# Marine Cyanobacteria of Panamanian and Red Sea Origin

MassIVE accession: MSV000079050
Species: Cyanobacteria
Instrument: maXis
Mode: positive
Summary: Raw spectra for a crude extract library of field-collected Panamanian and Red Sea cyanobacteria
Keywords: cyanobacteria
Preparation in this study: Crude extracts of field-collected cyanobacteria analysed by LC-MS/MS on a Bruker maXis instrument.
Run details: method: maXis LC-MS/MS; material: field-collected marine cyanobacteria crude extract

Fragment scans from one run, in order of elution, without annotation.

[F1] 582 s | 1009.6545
strong (>30%): 1009.6637
medium (5-30%): 309.2749 310.2823 609.2743 633.2504 659.2976 1005.6203 1005.6908 1006.6342 1006.7033
weak (<5%): 95.8730 169.1207 185.0998 203.0330 313.2665 319.1994 501.3187 551.2570 569.3768 611.2785 614.4288 627.3609 631.2578 644.2836 675.5903 707.4201 778.4180 1004.7385 1007.5720 1007.6442 1007.7065

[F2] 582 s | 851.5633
strong (>30%): 851.5707
medium (5-30%): 184.0720 847.5399 849.5456
weak (<5%): 123.1147 149.0548 163.1153 215.0995 266.9899 275.1305 284.2670 287.1642 313.1719 313.2742 398.6992 463.2539 466.2801 645.3538 673.4467 766.4846 830.5156 848.4249 848.5476 849.4495

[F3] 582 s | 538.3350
strong (>30%): 309.2785 538.3407
medium (5-30%): 144.0809 159.1191 177.1112 200.7920 221.1350 274.0850 310.2812 311.2849 315.6878 328.0976 364.6590 439.3624 488.2815 527.3571 535.2666 535.3270 535.8542 536.3397
weak (<5%): 133.0850 135.1182 224.0974 255.2348 265.2430 309.1955 339.2925 509.1980

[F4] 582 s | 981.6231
strong (>30%): 981.6332
medium (5-30%): 97.0332 131.0814 181.1019 185.1537 186.1562 191.0521 309.2782 313.2799 503.8021 504.3450 609.2567 631.2481 641.2642 977.5851 977.6758 978.5974 978.6620 979.5449 979.6190
weak (<5%): 340.1884 351.1835 425.2841 508.2782 529.3273 583.3872 978.0765 978.9942

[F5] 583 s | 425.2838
strong (>30%): 425.2875
weak (<5%): 122.0589 137.1337 149.0211 175.1085 214.1045 259.1289 275.1919 286.1236 322.3097 325.2745 363.2824 382.3305 423.0409 423.2002 423.2715 423.3361

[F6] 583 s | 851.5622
strong (>30%): 851.5685
medium (5-30%): 184.0700
weak (<5%): 107.0884 149.0882 164.0730 185.0703 186.1444 192.9038 197.1462 207.0369 257.1323 280.0869 283.2619 284.2586 339.2881 393.3637 425.2792 435.2795 440.2566 445.2359 483.2672 483.3103 509.3319 539.2552 646.2990 689.3290 715.3922 724.4852 830.4799 847.5389 847.6116 848.5300 849.4764 849.5433 849.6061 850.0534

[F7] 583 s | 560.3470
strong (>30%): 560.3518
medium (5-30%): 132.1492 162.0800 174.1389 176.0772 207.0941 210.1160 221.1057 228.1537 235.1733 254.1396 275.1964 309.2807 310.2803 313.2689 342.2516 347.1365 364.1462 369.2967 407.2663 419.2295 526.3732 531.3165 549.3578 550.3777 557.2882 557.3444 557.3930 557.4575 557.8745 558.3745

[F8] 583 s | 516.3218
strong (>30%): 309.2797 516.3253
medium (5-30%): 177.1132 221.1384 310.2802 505.8454 513.3235 514.3280 514.8123
weak (<5%): 95.0831 109.1036 113.0745 124.0795 133.0898 196.0852 199.1326 201.7625 254.1396 265.1638 266.2627 271.1615 309.1886 320.1807 341.3072 349.7082 353.3055 381.2758 383.9265 397.2482 425.3190 437.3467 459.2788 478.2865 505.3484 513.3544

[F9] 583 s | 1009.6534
strong (>30%): 1009.6630
medium (5-30%): 309.2791 310.2775 631.2521 677.3653 1005.6175 1005.7134 1006.6360 1007.6245
weak (<5%): 119.0858 163.1112 184.0769 279.2022 283.1779 307.1801 344.0981 376.3883 406.1436 406.2421 483.3234 497.4651 523.3392 555.1346 609.2726 610.2786 625.2776 645.2723 647.2628 651.3904 679.4078 830.5688 967.4474 1006.7158 1008.0740

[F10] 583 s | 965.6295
strong (>30%): 965.6370
medium (5-30%): 310.2788
weak (<5%): 309.2753 311.2804 313.2753 347.0902 362.6752 401.2661 600.4202 609.2642 632.2445 633.3387 960.6762 961.6055 961.6818 962.5410 962.6047 962.6684 962.6883 963.5029 963.6802

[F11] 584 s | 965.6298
strong (>30%): 965.6382
medium (5-30%): 309.2762 310.2838 961.6809
weak (<5%): 145.1044 155.0833 160.1216 169.1234 184.0714 184.1577 221.1575 237.0803 239.1801 245.1738 283.0202 311.2872 313.2802 360.2175 369.3298 375.1920 387.2166 427.2451 475.2917 586.4357 598.3708 609.2763 631.2572 636.3367 665.3592 667.4099 731.5128 945.4662 960.6747 962.5905 962.6764 963.6324

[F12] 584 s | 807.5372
strong (>30%): 807.5449
medium (5-30%): 184.0725
weak (<5%): 223.1000 273.1473 283.2693 284.2644 285.2748 313.2809 331.0761 343.1029 343.1961 365.2544 371.2548 372.2543 398.2640 416.2362 509.2696 527.3656 535.8384 538.2610 551.3134 552.2822 627.4229 725.2488 747.4814 798.4485 803.4536 803.4964 803.5894 804.5206 805.5269

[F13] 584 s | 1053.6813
strong (>30%): 1053.6870
medium (5-30%): 309.2811 609.2693 1051.6750
weak (<5%): 174.1416 199.0961 310.2804 335.1416 457.3132 537.2453 564.8754 587.4547 591.2619 610.2653 632.2709 723.5198 965.6345 1048.4663 1049.7395 1050.6104 1050.6580 1050.7172 1051.5353

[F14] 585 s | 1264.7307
strong (>30%): 1264.7388
medium (5-30%): 183.1012 609.2676 610.2706 624.2905 1179.6870 1181.6973
weak (<5%): 266.1390 313.0964 393.2401 523.3127 551.3627 581.2411 591.2634 605.2822 623.2798 625.2891 631.2326 1180.6830 1233.7074 1260.7482

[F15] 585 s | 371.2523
strong (>30%): 310.2731 371.2549
medium (5-30%): 123.1181 132.0920 145.0987 171.1339 193.0889 197.1002 203.1945 237.2243 247.1747 247.2450 265.2467 283.2763 290.6866 297.2752 311.2811 324.2822 327.2316 335.3040 345.2299 355.2547 369.2465
weak (<5%): 111.0797 155.1445 180.0964 211.1484 229.1519 309.2636 352.3277 369.3061

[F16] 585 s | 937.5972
strong (>30%): 937.6043
medium (5-30%): 185.1531 186.1569 309.2780 933.6553 935.5891
weak (<5%): 97.0998 119.0368 177.1163 184.0721 199.1774 213.1220 229.1852 239.1488 255.1349 298.1635 309.2017 311.2965 351.7484 371.3583 377.2047 425.2890 443.2434 492.2654 517.3190 534.2559 615.2623 629.3224 934.5577 934.6141 934.6556 935.4323

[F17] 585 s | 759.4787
strong (>30%): 759.4831
medium (5-30%): 119.0882 149.0964 177.1123 213.1568 231.1555 250.2233 271.1590 283.2626 284.2688 303.1873 307.2280 308.2267 309.2825 313.2686 333.2206 342.7133 347.2407 359.2242 364.2558 379.2993 391.2090 392.3005 409.9078 421.2539 422.2655 535.2629 639.4187 756.5378

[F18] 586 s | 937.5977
strong (>30%): 937.6061
medium (5-30%): 185.1534 186.1579
weak (<5%): 163.0518 169.1235 184.0743 185.1151 197.1282 209.1543 239.1318 281.1015 309.2783 313.2707 346.2392 425.2817 429.2453 438.1838 481.3209 495.3803 515.2461 539.3803 541.2814 581.2320 604.9710 932.6541 933.5608 933.6498 934.6544 935.0210 935.3856 935.5800

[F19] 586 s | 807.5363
strong (>30%): 807.5436
medium (5-30%): 184.0713
weak (<5%): 109.0796 137.0978 186.0736 267.1180 283.2600 284.2588 285.2733 304.2246 313.2722 344.7156 389.1566 405.1333 416.2267 421.2501 425.2836 427.3458 441.2921 481.3119 491.3009 494.8118 496.3304 586.1061 606.4998 620.3170 643.4382 689.4133 777.3282 803.5115 804.4867 804.5267 804.5454 804.5944 805.5342

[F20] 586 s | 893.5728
strong (>30%): 893.5792
medium (5-30%): 185.1513 890.6213 891.5688
weak (<5%): 88.0345 184.0768 186.1571 192.0651 232.1515 262.1923 265.1591 309.2814 339.1608 365.2794 366.3053 425.2855 447.2701 463.2394 466.3488 514.3297 535.2535 609.2659 664.4791 696.4681 704.2895 804.5167 889.5349 889.6297 890.0305 890.5725 891.4099

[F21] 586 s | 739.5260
strong (>30%): 681.4907 739.5319
medium (5-30%): 81.9409 91.0560 111.0828 129.0921 137.0951 173.0971 175.1483 177.0529 191.1401 259.1931 263.1367 283.2632 313.2819 331.2127 332.1882 353.2112 372.2674 379.2298 379.2784 388.2684 395.2643 441.2718 503.3557 506.9048 559.3971 623.3007 624.3334 637.4012 651.4799 682.4952 683.4819 710.4677 710.5320 735.4797

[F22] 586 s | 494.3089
strong (>30%): 309.2794 310.2839 494.3145
medium (5-30%): 102.0672 132.0770 133.0823 137.1454 177.1650 178.1010 223.1652 232.1263 243.1529 247.2408 249.1387 265.2491 267.2044 308.0942 309.1918 309.3258 310.9565 311.2833 337.1628 351.0999 364.2245 365.1605 370.4316 437.2400 462.3295 483.3172 491.3098 491.3450 491.8058 492.2862 492.7978
weak (<5%): 163.0804 393.2040

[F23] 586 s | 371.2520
strong (>30%): 310.2762 371.2566
medium (5-30%): 95.0840 117.0661 125.0962 139.1089 163.1122 169.1010 181.1544 183.1166 197.1394 211.1443 219.2105 237.2167 259.1329 265.2513 266.2654 283.2637 291.2107 297.2772 308.2634 311.2806 313.2079 319.1106 324.2847 326.2752 355.2601 357.2956 369.2352 369.3141
weak (<5%): 199.1561 267.2086

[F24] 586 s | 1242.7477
strong (>30%): 266.1384 298.1656 393.2377 522.3179 523.3196 609.2706 610.2740
medium (5-30%): 183.1019 184.1044 267.1422 299.1671 308.1956 394.2444 425.2605 426.2669 490.2905 491.2923 524.3273 611.2778 703.4376 818.5053 945.6005 946.6075
weak (<5%): 126.0530 185.1063 209.0891 310.1990 391.2401 492.2889 525.3296 591.2604 631.2551 704.4429 721.4573 819.5027 947.6051

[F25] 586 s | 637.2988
strong (>30%): 185.1516 581.2376 637.3073
medium (5-30%): 107.0987 121.1050 128.1110 147.1157 161.1318 171.1384 172.1397 182.1140 186.1143 189.1644 208.0541 227.0418 233.0779 239.0432 273.1441 276.2162 311.2965 325.2650 337.0241 338.0242 338.2071 343.6973 393.0863 394.0877 469.1087 473.3239 525.1777 526.1854 536.2432 582.2454 590.4379 635.2902 635.4249

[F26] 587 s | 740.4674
strong (>30%): 681.4891 740.4712
medium (5-30%): 283.2613 284.2649 649.4449 651.4838 682.4942 683.5017
weak (<5%): 121.1006 122.1072 133.0884 139.0033 157.0984 177.1081 191.1413 261.1413 263.1611 282.1710 313.2753 357.3018 359.2207 365.2719 387.7018 395.1368 399.2431 421.2654 450.3088 469.2822 470.2503 529.3301 534.3691 551.3456 682.6097 710.4378 738.4438 738.4897

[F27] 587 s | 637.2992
strong (>30%): 171.1374 185.1526 337.0213 393.0836 581.2420 637.3024
medium (5-30%): 147.1148 163.0186 172.1391 173.1169 181.1098 185.1062 186.1563 324.0858 338.0228 394.0885 444.2950 469.1231 521.2166 525.1791 526.1878 527.1738 576.2673 582.2542 634.3863 635.4127
weak (<5%): 154.1385 183.1065 277.1805 291.2217 317.2334 389.2486 449.1602 470.1142 503.3226 633.4302

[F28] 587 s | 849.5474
strong (>30%): 849.5543
medium (5-30%): 184.0727 847.5363
weak (<5%): 123.0768 161.1323 185.1526 186.1588 260.1736 309.2762 313.2742 335.2945 421.2436 447.3138 491.3491 593.2657 682.4619 689.5543 745.9943 813.4514 825.9181 833.4686 836.5076 845.6046 846.5380 846.6068

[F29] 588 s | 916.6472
strong (>30%): 309.2780 916.6490
medium (5-30%): 184.0746 185.1542 206.0622 223.1495 227.1094 286.1236 310.2833 313.2647 482.2833 513.8148 789.9732 849.5428 900.6258 912.5030 913.6200 914.5258
weak (<5%): 133.0864 229.1759 311.2920 318.2314 326.1486 353.3008 397.2336 416.2208 521.2106 560.2468 565.2650 637.3441 638.3034 913.5438 914.4057

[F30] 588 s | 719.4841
strong (>30%): 719.4894
medium (5-30%): 129.0665 137.0946 155.1080 212.1066 264.1443 313.2720 331.2271 365.2654 366.2733 494.3059 526.3218 715.4579 716.4515 717.4489
weak (<5%): 86.9239 120.0915 145.0983 180.0891 184.0686 232.1726 249.1736 250.1195 260.1415 275.1989 299.1997 300.2620 305.2139 311.1141 495.3131 559.3523 565.2449 565.8069 656.4150 686.4944 717.1944

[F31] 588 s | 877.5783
strong (>30%): 877.5839
medium (5-30%): 184.0743 873.6289
weak (<5%): 135.1126 138.0686 144.0640 163.1109 181.1178 185.1559 186.1548 190.1322 193.0696 207.1857 217.1534 218.9242 221.1131 235.1026 295.1547 309.2768 310.2819 313.2829 421.2645 421.3227 447.2835 449.3831 451.3328 477.3013 523.2733 637.3180 681.2726 857.5194 873.3949 873.5573 874.5604 874.6265 875.5844

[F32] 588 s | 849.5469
strong (>30%): 849.5525
medium (5-30%): 184.0719 185.1528 845.5973 846.6077 847.5412
weak (<5%): 167.1454 171.1390 177.1093 186.1524 187.1548 254.1586 292.2303 304.1446 309.2773 310.2793 311.2546 377.3112 425.2847 445.2510 502.2978 525.1902 576.8259 641.3828 679.3947 691.4255 846.5483 847.4686

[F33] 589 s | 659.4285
strong (>30%): 659.4340
medium (5-30%): 656.4001 657.3984
weak (<5%): 171.1350 178.0979 185.0928 185.1536 186.1543 199.0680 313.2796 316.6849 331.1051 333.1761 349.1607 463.2477 463.2978 464.2983 501.2977 515.3208 542.2026 543.2649 544.2669 606.2578 617.3015 639.3016 645.3623 655.3885 656.8937 657.3551

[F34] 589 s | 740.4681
strong (>30%): 283.2603 681.4893 682.4971 740.4741
medium (5-30%): 107.0863 153.1254 179.1095 184.0731 185.1505 276.1160 284.2670 288.2098 337.2456 365.2666 379.2102 388.2740 453.2112 472.2727 594.3099 613.3077 649.4728 651.4777 652.4775 683.4999 726.4650 737.4571 738.5432
weak (<5%): 133.0870 165.1281 484.2095 527.3311 553.2314 631.3318 693.4140 709.4359 724.3961

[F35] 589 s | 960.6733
strong (>30%): 309.2786 960.6805
medium (5-30%): 133.0854 310.2798
weak (<5%): 95.0510 161.0995 175.1496 177.1141 217.0897 259.0770 275.2008 313.1555 313.2697 353.3041 354.3109 435.2032 441.3695 455.1637 459.2731 515.2990 533.1944 533.2842 567.3055 567.3527 590.7806 637.2952 638.3108 640.8542 641.8796 643.8578 705.4771 797.5673 882.5917 957.5640 958.4960 958.6347

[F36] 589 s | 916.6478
strong (>30%): 309.2790 310.2853 916.6510
medium (5-30%): 133.0831 153.0515 177.1107 184.0740 196.0743 294.2135 308.2127 309.3230 311.2879 508.7106 641.3652 805.5826 911.5311 914.5350
weak (<5%): 185.1535 317.2298 437.2950 565.3365 575.3276 787.4952 899.6141

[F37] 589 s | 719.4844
strong (>30%): 719.4916
medium (5-30%): 137.0953 138.0521 169.1182 180.0889 221.1511 238.1242 239.1303 375.2817 494.3076 526.3316 716.4585 716.5546 717.4791
weak (<5%): 117.0884 119.0867 128.1060 155.1080 171.1137 184.0704 185.1153 189.1617 199.1196 212.1130 233.1433 237.1127 270.1266 319.1827 348.1933 354.2070 394.2833 491.3521 554.2805 590.3864 690.2043 717.5389

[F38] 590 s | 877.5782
strong (>30%): 877.5867
weak (<5%): 105.0680 111.0807 124.0777 131.0863 134.0536 137.0616 163.1133 184.0722 185.1562 186.1541 224.0716 230.9682 259.2090 309.2769 310.2820 311.2875 368.1727 391.2397 429.2277 461.2560 469.3255 492.3196 519.2390 583.4464 638.4056 641.3739 724.3870 759.9271 853.3802 873.5480 873.6282 874.5604 874.6367 875.4826 875.6373

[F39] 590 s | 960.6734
strong (>30%): 309.2769 960.6836
medium (5-30%): 113.0682 121.1036 133.0848 151.1179 177.1053 184.0714 218.1599 263.1675 310.2770 311.2791 313.2769 313.3164 381.0751 418.1864 427.1982 537.2344 582.2672 598.3370 601.3466 631.3570 637.3076 638.3074 640.8533 641.3708 644.3704 649.8478 878.5812 893.5653 894.5840 926.5623 957.6179

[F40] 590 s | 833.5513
strong (>30%): 833.5594
medium (5-30%): 184.0739
weak (<5%): 145.0996 185.1500 186.1539 212.1476 309.2809 311.2869 313.2717 314.2788 325.2003 362.2020 371.7073 378.7148 395.3425 425.2863 442.3647 469.2932 473.3410 497.3074 513.2752 516.3878 569.3337 572.4678 609.2569 637.3012 640.3721 798.5837 803.4845 813.5128 814.4855 820.4878 829.5371 830.5375 831.4472 831.5309
